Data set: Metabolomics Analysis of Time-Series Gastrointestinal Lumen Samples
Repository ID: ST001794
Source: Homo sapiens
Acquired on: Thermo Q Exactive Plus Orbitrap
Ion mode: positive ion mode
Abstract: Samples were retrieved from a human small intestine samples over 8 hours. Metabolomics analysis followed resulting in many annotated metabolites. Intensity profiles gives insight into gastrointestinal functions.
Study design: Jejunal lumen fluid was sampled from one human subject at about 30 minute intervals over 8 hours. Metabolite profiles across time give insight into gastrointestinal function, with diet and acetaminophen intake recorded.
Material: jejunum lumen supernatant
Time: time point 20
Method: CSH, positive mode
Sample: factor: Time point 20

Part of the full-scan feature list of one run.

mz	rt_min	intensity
368.3539	2.11	1.3e5
263.2383	2.11	9.6e4
393.2419	2.12	2.3e5
355.2856	2.12	1.6e5
210.0592	2.12	1.1e5
507.2262	2.12	1.0e5
239.1497	2.12	9.1e4
414.8700	2.12	1.1e5
197.1682	2.12	9.0e4
278.8944	2.13	2.4e5
401.2680	2.14	2.3e5
214.0367	2.15	2.4e5
164.9307	2.15	1.1e5
152.9477	2.15	1.1e5
214.0648	2.15	9.4e4
214.1507	2.16	3.2e5
135.1021	2.17	5.7e5
252.0468	2.17	1.4e5
403.3547	2.18	3.9e5
142.0043	2.18	2.5e5
213.2288	2.18	1.3e5
214.9576	2.18	1.2e5
300.2911	2.18	1.2e5
200.1653	2.18	8.9e4
407.2710	2.19	1.9e5
380.2786	2.19	9.0e4
379.2395	2.20	1.0e5
438.2996	2.21	2.3e5
492.3541	2.21	1.4e5
469.2792	2.21	1.2e5
196.2191	2.21	9.1e4
464.3238	2.21	1.1e5
214.1165	2.21	1.0e5
214.0713	2.22	2.1e5
339.2519	2.22	1.7e5
608.3258	2.22	1.0e5
131.0907	2.23	2.3e5
393.2419	2.23	2.0e5
131.0939	2.23	1.5e5
682.3305	2.23	1.1e5
614.3433	2.24	3.0e5
372.3123	2.24	2.5e5
355.2855	2.24	1.5e5
198.1788	2.24	1.3e5
214.1130	2.24	1.2e5
604.3138	2.24	1.0e5
228.1970	2.26	8.7e4
702.5387	2.27	1.5e5
521.1436	2.28	8.9e4
246.2440	2.28	8.8e4
658.5131	2.29	2.7e5
504.3080	2.29	2.3e5
526.2903	2.29	1.6e5
167.0134	2.29	9.5e4
330.3381	2.29	9.3e4
135.1021	2.30	4.8e5
336.2911	2.30	9.5e4
614.4866	2.31	3.1e5
196.1799	2.31	1.6e5
252.0468	2.31	1.4e5
434.0186	2.31	1.2e5
214.0333	2.32	5.2e5
570.4601	2.32	3.6e5
260.1522	2.32	1.2e5
526.4337	2.33	4.3e5
214.0646	2.34	9.1e4
380.2787	2.34	9.1e4
482.4072	2.35	4.7e5
358.3694	2.35	1.2e5
492.3549	2.35	1.1e5
214.1197	2.35	9.3e4
460.8699	2.35	9.2e4
403.3546	2.36	3.7e5
196.1808	2.36	1.6e5
464.3234	2.36	9.8e4
200.1654	2.36	9.7e4
438.3806	2.36	3.6e5
142.0044	2.37	3.1e5
301.1954	2.37	9.7e4
550.3889	2.38	2.0e5
139.1235	2.39	5.6e5
394.3543	2.39	2.6e5
350.3280	2.39	9.9e4
159.0271	2.39	8.8e4
378.3016	2.39	1.8e5
326.3067	2.40	1.7e5
256.2642	2.40	1.7e5
214.1130	2.40	1.2e5
420.3335	2.41	1.0e5
428.3752	2.42	4.0e5
414.8700	2.42	1.0e5
196.1565	2.42	1.0e5
346.8822	2.43	1.7e5
196.1621	2.43	1.2e5
214.1460	2.44	4.8e5
626.4295	2.44	1.1e5
139.1235	2.45	5.5e5
143.1548	2.46	1.0e5
142.0044	2.47	3.3e5
385.3805	2.47	2.5e5
